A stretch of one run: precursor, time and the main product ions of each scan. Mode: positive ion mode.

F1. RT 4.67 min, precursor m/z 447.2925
447.2938 | 999; 136.9884 | 294; 213.0152 | 232; 153.0011 | 215; 231.0903 | 209; 291.9316 | 187; 168.9827 | 184; 185.0650 | 181; 253.9559 | 178; 290.9271 | 173; 150.0183 | 170; 300.9467 | 170; 331.2089 | 167; 355.0075 | 167; 277.1416 | 159; 203.1031 | 150; 188.9962 | 147; 163.9989 | 144; 208.9525 | 139; 143.0927 | 136; 164.9116 | 127; 265.0255 | 127; 288.9402 | 127; 307.1514 | 127; 445.3872 | 125; 222.9347 | 122; 177.0330 | 119; 367.0031 | 119; 280.9538 | 116; 231.1265 | 108; 336.8841 | 108; 202.1354 | 105; 266.0362 | 102; 389.2512 | 99; 419.3079 | 96; 445.2320 | 96

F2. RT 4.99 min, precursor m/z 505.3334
505.3384 | 999; 381.1704 | 154; 341.2372 | 150; 121.1022 | 142; 324.9468 | 131; 499.7853 | 131; 203.1142 | 127; 291.9892 | 124; 477.3640 | 124; 261.9146 | 120; 247.0526 | 118; 503.3336 | 116; 359.2483 | 114; 449.1114 | 112; 202.1012 | 109; 176.0633 | 105; 386.9400 | 105; 201.1363 | 101; 152.0115 | 99; 321.0348 | 97; 262.9161 | 96; 415.2708 | 94; 263.9583 | 92; 357.2428 | 92; 480.1042 | 92; 285.1071 | 90; 413.2639 | 90; 418.0951 | 90; 342.9088 | 88; 195.0866 | 84; 339.2228 | 82; 500.0698 | 82; 318.8693 | 81; 131.0009 | 79; 358.9168 | 79; 415.2991 | 79

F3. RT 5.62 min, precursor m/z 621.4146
621.4159 | 999; 540.0009 | 176; 404.0050 | 107; 353.0355 | 104; 420.9449 | 102; 110.0708 | 91; 307.9700 | 91; 409.9765 | 91; 136.9276 | 90; 176.0658 | 90; 217.0667 | 87; 360.9267 | 84; 176.1423 | 80; 537.0020 | 79; 149.0144 | 77; 177.0696 | 77; 613.0952 | 77; 466.9922 | 74; 476.0051 | 74; 251.0208 | 70; 331.9538 | 70; 455.9872 | 70; 515.0184 | 70; 191.0180 | 68; 435.0052 | 68; 281.0432 | 67; 197.9093 | 65; 337.0293 | 65; 571.9890 | 63; 601.1096 | 63; 292.9168 | 62; 308.9056 | 62; 317.9361 | 62; 361.9131 | 62; 382.9225 | 60; 495.2179 | 60

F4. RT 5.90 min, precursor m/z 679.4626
679.4610 | 999; 244.7554 | 191; 151.0061 | 145; 493.0758 | 134; 677.4821 | 134; 608.7628 | 127; 301.9684 | 125; 508.8081 | 125; 580.6280 | 125; 117.0891 | 121; 353.0288 | 121; 167.0270 | 119; 302.9572 | 119; 347.0261 | 119; 453.1802 | 116; 360.1914 | 114; 565.1171 | 114; 315.1603 | 112; 512.9734 | 110; 593.0088 | 108; 377.0178 | 105; 406.9240 | 105; 509.0009 | 105; 141.0715 | 103; 533.9763 | 99; 578.8618 | 99; 597.3834 | 99; 612.9932 | 99; 213.9475 | 97; 563.0067 | 97; 438.9998 | 92; 441.0472 | 92; 377.1143 | 90; 677.0579 | 88; 364.9456 | 86; 444.9971 | 86

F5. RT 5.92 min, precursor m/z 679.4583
679.4595 | 999; 151.0163 | 96; 185.0217 | 85; 152.0705 | 83; 169.0110 | 83; 269.1677 | 80; 416.8445 | 80; 392.4501 | 75; 432.8071 | 73; 436.9901 | 73; 527.1032 | 71; 432.8774 | 70; 274.9780 | 69; 278.9978 | 69; 128.9568 | 66; 379.1978 | 66; 404.8173 | 66; 677.8803 | 66; 597.9663 | 65; 209.0386 | 64; 631.0444 | 62; 371.1811 | 60; 561.9504 | 60; 233.1740 | 59; 397.0713 | 59; 360.8971 | 57; 275.2220 | 56; 475.4380 | 56; 544.1254 | 56; 591.9924 | 55; 607.2479 | 55; 663.4144 | 55; 155.0067 | 54; 608.9931 | 54; 676.7318 | 54; 381.1785 | 52

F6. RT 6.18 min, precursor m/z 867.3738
453.1679 | 999; 454.1736 | 260; 455.1672 | 111; 151.0085 | 45; 454.2461 | 45; 196.1351 | 33; 381.8621 | 33; 721.0663 | 33; 352.1031 | 33; 437.1909 | 33; 318.8342 | 32; 411.9642 | 30; 571.9188 | 30

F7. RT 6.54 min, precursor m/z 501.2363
335.1523 | 999; 353.1648 | 649; 409.1877 | 505; 317.1420 | 424; 410.1875 | 189; 336.1571 | 177; 411.1961 | 149; 334.9566 | 139; 248.9563 | 127; 296.9630 | 125; 354.1649 | 119; 336.6756 | 117; 334.3856 | 115; 353.1259 | 115; 389.1217 | 115; 338.3268 | 109; 386.9053 | 105; 318.1408 | 100; 278.8219 | 97; 175.0363 | 96; 202.1156 | 90; 323.2116 | 90; 391.0455 | 88; 397.8164 | 88; 453.0638 | 88; 185.8419 | 86; 235.0263 | 86; 359.0491 | 86; 167.0218 | 84; 244.1307 | 84; 439.0663 | 84; 379.0779 | 82; 308.8783 | 80; 316.1315 | 80; 341.0417 | 80; 115.0417 | 78

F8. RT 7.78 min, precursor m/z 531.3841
531.3858 | 999; 360.0251 | 97; 259.0656 | 92; 154.9967 | 89; 483.1146 | 88; 239.0846 | 84; 297.2403 | 81; 335.9357 | 81; 414.1901 | 81; 271.0069 | 80; 365.2530 | 78; 320.2198 | 76; 366.1920 | 76; 497.2113 | 76; 377.2530 | 75; 216.8678 | 70; 275.1263 | 69; 284.2687 | 67; 225.0200 | 65; 349.2698 | 64; 403.2547 | 64; 332.1788 | 62; 494.1927 | 61; 298.8739 | 57; 305.1684 | 57; 389.0429 | 53; 400.9666 | 53; 164.9267 | 51; 394.8875 | 49; 261.9243 | 45; 311.0760 | 43

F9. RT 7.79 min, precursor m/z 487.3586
487.3584 | 999; 314.9413 | 126; 403.2747 | 111; 259.0240 | 108; 264.9541 | 106; 250.9424 | 98; 279.0010 | 97; 222.9434 | 80; 227.1422 | 80; 230.0336 | 80; 157.0178 | 78; 386.1620 | 78; 423.2817 | 78; 174.0146 | 76; 437.1395 | 76; 345.2394 | 72; 415.2102 | 72; 256.2735 | 71; 350.1657 | 67; 403.8737 | 67; 484.3345 | 67; 164.9344 | 63; 271.8420 | 63; 286.9833 | 63; 469.0528 | 63; 216.9176 | 61; 283.2540 | 61; 371.1579 | 59; 286.8789 | 46

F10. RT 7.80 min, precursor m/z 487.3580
487.3590 | 999; 140.9486 | 118; 198.9177 | 112; 371.1580 | 108; 206.1371 | 107; 244.8922 | 105; 89.9575 | 103; 99.0433 | 100; 428.3192 | 100; 149.0143 | 98; 395.2037 | 96; 247.0121 | 86; 337.1831 | 85; 175.0315 | 76; 222.9731 | 74; 276.1198 | 74; 305.2380 | 74; 361.1463 | 74; 271.1772 | 73; 182.9750 | 71; 284.2453 | 71; 163.9832 | 64; 216.1107 | 63; 300.9258 | 61; 425.1571 | 57; 342.0114 | 52; 273.9735 | 44; 282.9832 | 44

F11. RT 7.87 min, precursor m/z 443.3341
443.3354 | 999; 330.8038 | 113; 397.2893 | 106; 266.1172 | 99; 160.0943 | 97; 292.0029 | 97; 282.0110 | 94; 144.9583 | 92; 234.9898 | 92; 235.0965 | 92; 192.8802 | 85; 176.0688 | 83; 339.2050 | 83; 399.2253 | 83; 278.9680 | 81; 284.2589 | 72; 315.0968 | 72; 338.8499 | 72; 388.2556 | 72; 146.1193 | 71; 336.9096 | 71; 274.8825 | 65; 175.0285 | 64; 173.0746 | 62; 415.0243 | 57; 251.2292 | 50; 328.0040 | 46; 358.1532 | 42

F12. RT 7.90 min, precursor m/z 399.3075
399.3083 | 999; 176.0899 | 221; 189.0316 | 150; 203.9907 | 150; 167.9247 | 147; 102.9669 | 145; 162.0444 | 129; 382.0911 | 115; 239.2938 | 110; 284.2621 | 110; 164.9242 | 99; 175.0310 | 78; 246.9153 | 76; 343.2110 | 71; 397.3327 | 62; 324.2093 | 58

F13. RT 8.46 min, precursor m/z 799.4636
353.2653 | 999; 354.2671 | 229; 465.3510 | 177; 467.2029 | 94; 430.1936 | 92; 231.0964 | 80; 355.2744 | 79; 354.3076 | 75; 627.2106 | 74; 80.9471 | 72; 204.0648 | 72; 90.0255 | 71; 477.2260 | 71; 398.0229 | 70; 409.2615 | 70; 471.2691 | 70; 468.2014 | 65; 500.3064 | 64; 495.4140 | 62; 157.1202 | 61; 467.1575 | 59; 299.8581 | 57; 549.4810 | 57; 142.9384 | 56; 429.1717 | 56; 473.2044 | 56; 466.2348 | 55; 497.0303 | 52; 406.3751 | 51; 470.9886 | 51; 315.1358 | 50; 466.3493 | 50; 256.9872 | 49; 276.0969 | 49; 342.8616 | 49; 380.9267 | 47

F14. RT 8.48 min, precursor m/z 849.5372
519.2607 | 999; 353.2672 | 187; 378.3820 | 161; 355.2926 | 123; 556.1558 | 117; 292.2513 | 111; 520.4026 | 111; 400.1716 | 109; 764.4594 | 109; 401.2102 | 107; 428.2047 | 107; 438.2550 | 105; 578.5133 | 100; 371.1893 | 97; 447.5172 | 97; 191.9787 | 96; 465.3719 | 96; 214.9375 | 94; 402.3100 | 92; 466.3581 | 88; 806.9889 | 88; 513.3837 | 86; 260.9478 | 82; 140.0676 | 80; 777.4083 | 80; 319.2145 | 78; 521.2737 | 74; 517.0838 | 70; 627.3254 | 70; 453.1786 | 68; 697.4504 | 68; 517.2737 | 58; 575.5145 | 58; 662.4684 | 58; 749.5115 | 58; 847.4084 | 58

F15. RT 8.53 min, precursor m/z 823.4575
353.2652 | 999; 465.3515 | 458; 497.2779 | 181; 354.2722 | 179; 162.9089 | 163; 460.2720 | 157; 491.0066 | 149; 685.4307 | 143; 287.9637 | 137; 597.3820 | 127; 355.2822 | 125; 365.1234 | 121; 465.3955 | 113; 308.2980 | 111; 352.6882 | 111; 356.0637 | 111; 493.1755 | 111; 364.2464 | 107; 242.2948 | 105; 444.8787 | 105; 163.9095 | 102; 282.8891 | 102; 385.2562 | 102; 687.4464 | 102; 563.1092 | 100; 605.0542 | 100; 687.2327 | 100; 160.9074 | 98; 354.8381 | 98; 740.3992 | 98; 90.9764 | 94; 396.9200 | 94; 341.8896 | 90; 455.2150 | 90; 165.9314 | 88; 353.3269 | 88

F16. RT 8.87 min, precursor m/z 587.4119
587.4139 | 999; 157.0874 | 334; 262.1461 | 260; 189.1297 | 172; 208.9434 | 170; 323.9440 | 170; 418.2249 | 167; 101.0634 | 164; 523.3210 | 156; 109.1031 | 148; 270.9739 | 148; 275.2018 | 148; 280.1508 | 146; 350.8390 | 146; 567.4387 | 146; 421.2755 | 143; 215.0651 | 140; 584.3984 | 140; 190.9713 | 138; 242.1000 | 138; 268.2809 | 138; 335.2362 | 135; 456.1402 | 135; 134.0192 | 132; 153.1287 | 132; 342.7871 | 127; 505.3244 | 127; 184.9159 | 125; 284.2717 | 119; 329.2646 | 119; 580.5598 | 117; 176.0685 | 111; 529.3365 | 111; 327.0284 | 106; 446.7004 | 103; 523.0710 | 103

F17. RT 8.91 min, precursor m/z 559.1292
559.1301 | 999; 162.0594 | 162; 392.7331 | 159; 500.8655 | 157; 395.9741 | 152; 351.8413 | 145; 249.1503 | 142; 261.1429 | 137; 417.2498 | 132; 184.8862 | 130; 226.0736 | 130; 419.2826 | 130; 140.9602 | 127; 359.0635 | 127; 241.0186 | 122; 419.8363 | 122; 342.2352 | 118; 223.0589 | 110; 357.0762 | 110; 466.8720 | 110; 329.1168 | 108; 361.0400 | 108; 539.4326 | 108; 149.0699 | 105; 557.5801 | 105; 201.1131 | 103; 478.2110 | 103; 193.1256 | 100; 483.4899 | 98; 539.4926 | 98; 254.2500 | 95; 346.8809 | 93; 372.1155 | 93; 393.0286 | 93; 483.9490 | 93; 175.0360 | 91

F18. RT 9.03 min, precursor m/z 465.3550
465.3535 | 999; 447.2810 | 199; 323.1936 | 135; 167.0441 | 127; 299.0872 | 125; 378.1649 | 123; 353.2221 | 113; 205.0853 | 111; 463.3742 | 111; 102.0913 | 101; 99.0472 | 99; 145.0587 | 99; 317.1679 | 99; 213.1717 | 95; 135.0062 | 91; 163.1116 | 91; 443.2582 | 87; 295.1227 | 85; 332.2260 | 83; 250.1998 | 81; 250.1369 | 77; 328.0650 | 77; 279.1140 | 75; 308.9935 | 72; 387.2376 | 72; 463.2673 | 70; 379.0778 | 62; 463.3357 | 60; 80.9452 | 58; 368.3370 | 48; 463.2373 | 48

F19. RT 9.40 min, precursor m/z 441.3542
441.3536 | 999; 109.0989 | 149; 369.3365 | 147; 370.2234 | 138; 157.0873 | 120; 123.1143 | 116; 335.1559 | 112; 438.4990 | 112; 437.8997 | 109; 311.2159 | 107; 337.9627 | 107; 133.1048 | 105; 314.1088 | 105; 325.2010 | 100; 132.9741 | 98; 147.0766 | 98; 438.3991 | 98; 289.2876 | 94; 371.1650 | 94; 242.2793 | 91; 109.0636 | 89; 157.1072 | 89; 277.1177 | 85; 184.8996 | 82; 267.1261 | 82; 380.3825 | 82; 426.1283 | 80; 293.0970 | 76; 161.0158 | 69; 243.1031 | 69; 439.5069 | 54; 376.1990 | 51

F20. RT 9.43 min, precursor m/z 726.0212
685.4332 | 999; 686.4388 | 413; 663.4409 | 176; 687.4329 | 156; 175.1299 | 146; 723.4635 | 145; 273.1871 | 115; 665.4474 | 110; 380.7859 | 103; 507.2834 | 97; 663.3721 | 97; 684.1489 | 97; 291.2138 | 95; 225.1121 | 91; 157.1029 | 87; 204.1579 | 87; 244.1612 | 87; 118.0890 | 84; 404.8645 | 84; 233.1801 | 83; 585.3545 | 83; 186.1256 | 82; 187.1283 | 80; 229.1326 | 80; 429.2734 | 80; 497.1707 | 78; 437.1846 | 76; 472.7188 | 76; 99.0767 | 75; 255.2081 | 72; 407.2279 | 72; 177.1145 | 71; 391.9297 | 71; 162.9285 | 70; 288.2303 | 70; 383.0236 | 70

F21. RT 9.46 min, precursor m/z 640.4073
640.4039 | 999; 261.1636 | 231; 87.0433 | 230; 637.3937 | 221; 203.1268 | 214; 229.1440 | 182; 475.2848 | 144; 352.8083 | 125; 438.2876 | 123; 324.8683 | 119; 267.3087 | 118; 433.3160 | 118; 200.1178 | 116; 223.0919 | 114; 417.2992 | 112; 176.0767 | 109; 485.2233 | 109; 540.9952 | 105; 484.3698 | 103; 591.4798 | 103; 519.6539 | 102; 638.6025 | 102; 505.8974 | 100; 327.3381 | 98; 588.3752 | 98; 213.1108 | 96; 344.7669 | 96; 390.2635 | 96; 430.0242 | 96; 88.0483 | 94; 503.2762 | 94; 312.1817 | 93; 343.1963 | 93; 359.0038 | 93; 604.4100 | 93; 237.1124 | 91

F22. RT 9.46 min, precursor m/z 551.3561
551.3530 | 999; 183.0638 | 746; 491.3371 | 733; 549.3375 | 699; 185.0792 | 669; 437.2209 | 377; 139.0738 | 283; 121.1045 | 279; 347.8300 | 279; 132.1115 | 275; 186.0844 | 262; 342.1659 | 262; 544.2460 | 253; 181.0815 | 249; 439.2345 | 249; 95.0834 | 244; 425.2842 | 244; 184.0711 | 240; 366.9534 | 240; 253.0726 | 236; 530.3716 | 232; 61.9715 | 223; 167.0708 | 223; 248.2103 | 223; 441.2195 | 223; 548.4651 | 219; 326.0877 | 214; 440.2250 | 210; 413.0704 | 206; 409.1566 | 202; 242.1035 | 197; 329.2291 | 197; 262.1626 | 193; 371.1645 | 193; 549.4012 | 193; 184.9027 | 189

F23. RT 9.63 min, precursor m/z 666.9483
145.0862 | 999; 203.1271 | 989; 87.0440 | 755; 664.4277 | 659; 117.0936 | 593; 200.1231 | 588; 258.1620 | 545; 439.1866 | 411; 664.9917 | 406; 666.9551 | 406; 188.0760 | 373; 510.5688 | 354; 607.4028 | 354; 665.3586 | 349; 537.3342 | 339; 472.1749 | 325; 261.1980 | 320; 319.2030 | 320; 465.8806 | 320; 664.9251 | 315; 233.1745 | 311; 287.1785 | 311; 511.5678 | 306; 177.1287 | 301; 421.2553 | 296; 113.0693 | 291; 415.2291 | 291; 175.9499 | 287; 284.8167 | 287; 284.7078 | 282; 603.3982 | 277; 255.1499 | 272; 316.2019 | 272; 331.2482 | 272; 664.5389 | 272; 457.2705 | 268

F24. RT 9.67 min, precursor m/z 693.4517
693.4526 | 999; 505.3463 | 296; 551.5027 | 168; 690.4554 | 156; 117.0866 | 149; 622.8893 | 123; 242.2822 | 111; 533.3546 | 111; 419.3431 | 110; 191.1414 | 106; 468.1953 | 106; 691.4481 | 106; 79.0638 | 103; 329.2382 | 101; 471.3363 | 97; 521.3441 | 97; 690.3121 | 96; 285.8287 | 94; 363.1732 | 94; 175.1410 | 92; 221.0857 | 92; 318.2513 | 92; 414.3712 | 84; 225.1179 | 82; 389.9012 | 82; 408.1427 | 82; 284.8113 | 80; 505.3864 | 80; 171.1078 | 79; 586.6389 | 79; 675.3705 | 79; 539.3858 | 77; 577.5342 | 77; 637.3956 | 77; 650.3846 | 77; 663.4688 | 77

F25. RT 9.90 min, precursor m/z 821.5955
821.5908 | 999; 503.3252 | 144; 342.7655 | 139; 311.1393 | 129; 563.3792 | 129; 819.6097 | 127; 282.8361 | 125; 290.1375 | 125; 197.1162 | 121; 393.2224 | 121; 439.0704 | 121; 284.8288 | 119; 463.8237 | 119; 382.7443 | 117; 335.1494 | 114; 441.0053 | 114; 544.8583 | 112; 184.0980 | 110; 261.1690 | 110; 343.0969 | 110; 701.3925 | 110; 818.6458 | 110; 455.3430 | 108; 772.0068 | 108; 783.7609 | 108; 410.7666 | 104; 704.4652 | 102; 227.0105 | 100; 800.6190 | 98; 533.3607 | 92; 663.4451 | 92; 669.4495 | 92; 340.2014 | 90; 366.3368 | 90; 248.8214 | 85; 497.0919 | 85

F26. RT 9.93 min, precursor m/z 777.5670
777.5637 | 999; 175.1376 | 265; 117.0891 | 208; 233.1747 | 193; 671.1153 | 145; 135.0936 | 139; 107.9681 | 135; 631.8970 | 133; 125.1363 | 130; 301.8915 | 130; 257.1680 | 128; 119.0956 | 126; 186.1288 | 118; 331.2079 | 118; 389.2470 | 118; 421.2873 | 118; 162.0516 | 116; 286.8200 | 116; 505.3315 | 116; 661.0696 | 116; 758.4387 | 116; 131.0338 | 113; 387.1702 | 111; 480.7876 | 109; 184.0733 | 105; 292.2121 | 105; 115.0733 | 103; 545.3668 | 101; 350.2543 | 98; 357.1671 | 98; 373.0937 | 98; 447.7720 | 98; 231.1621 | 96; 603.4216 | 96; 371.8698 | 94; 473.1033 | 94

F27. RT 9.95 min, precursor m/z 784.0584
175.1318 | 999; 117.0910 | 821; 291.2147 | 707; 215.1449 | 608; 233.1731 | 529; 784.0537 | 470; 273.1946 | 386; 269.8232 | 376; 186.1235 | 366; 563.3970 | 361; 744.5375 | 351; 203.1325 | 336; 164.8984 | 326; 250.1931 | 311; 398.8471 | 311; 157.1236 | 307; 299.7336 | 307; 765.7435 | 302; 248.1597 | 297; 255.1732 | 297; 431.9796 | 297; 438.2993 | 297; 601.1047 | 297; 235.1508 | 292; 244.1709 | 292; 302.7108 | 292; 429.6854 | 292; 178.0470 | 287; 716.9709 | 287; 131.0327 | 277; 331.2298 | 277; 225.1122 | 272; 544.9733 | 272; 146.1115 | 267; 168.0352 | 267; 349.2619 | 267

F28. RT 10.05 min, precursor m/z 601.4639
601.4618 | 999; 260.1803 | 163; 483.3332 | 163; 283.2608 | 157; 490.8487 | 147; 599.5129 | 138; 160.0615 | 136; 553.4389 | 136; 598.8901 | 134; 285.8025 | 129; 182.1101 | 124; 470.2635 | 122; 140.0649 | 120; 306.2564 | 120; 343.3398 | 120; 465.3618 | 120; 173.1503 | 117; 208.9465 | 115; 134.0217 | 113; 243.0198 | 113; 184.1061 | 110; 249.1318 | 110; 266.9804 | 110; 430.9892 | 110; 226.9505 | 108; 557.4025 | 108; 562.2188 | 108; 381.2211 | 94; 538.5056 | 94; 242.8525 | 92; 322.3149 | 92; 373.1790 | 92; 431.2660 | 92; 485.3107 | 92; 598.5107 | 90; 168.0355 | 87

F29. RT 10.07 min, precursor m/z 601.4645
601.4654 | 999; 89.0698 | 111; 163.1497 | 98; 181.9493 | 98; 284.8140 | 93; 598.9078 | 92; 311.9078 | 90; 598.3992 | 88; 339.1646 | 85; 543.4163 | 85; 213.2328 | 84; 288.1870 | 84; 116.0867 | 82; 429.2991 | 82; 178.8973 | 80; 391.0613 | 80; 442.3260 | 80; 162.0470 | 76; 253.2910 | 76; 115.0758 | 74; 479.0861 | 72; 175.0232 | 71; 354.8763 | 71; 378.2424 | 71; 545.3504 | 71; 598.5062 | 69; 599.9125 | 69; 154.9721 | 68; 184.8865 | 68; 483.3597 | 68; 567.8992 | 68; 288.0926 | 64; 322.1617 | 63; 389.2903 | 63; 515.2811 | 63; 368.7379 | 61

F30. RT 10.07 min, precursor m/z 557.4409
557.4393 | 999; 554.3657 | 115; 162.9111 | 95; 402.2218 | 95; 508.1043 | 93; 555.4522 | 93; 182.8971 | 90; 235.1086 | 90; 498.9952 | 90; 457.2995 | 88; 165.9240 | 87; 348.9655 | 87; 298.2662 | 85; 510.3832 | 85; 221.0804 | 84; 460.2601 | 84; 461.7113 | 84; 555.8738 | 84; 232.2127 | 82; 335.7466 | 80; 226.9507 | 79; 261.2558 | 79; 284.8203 | 79; 285.0061 | 77; 377.3730 | 77; 284.2723 | 76; 132.9950 | 74; 184.8953 | 73; 555.5364 | 71; 168.8896 | 69; 247.8753 | 69; 256.2832 | 68; 555.3286 | 68; 188.0735 | 66; 324.9831 | 66; 252.1564 | 65

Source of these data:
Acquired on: maXis
Sample: run type: blank
Dataset: CF Strains Todd Hewitt Agar
Keywords: Cystic fibrosis, bacterial isolates
MassIVE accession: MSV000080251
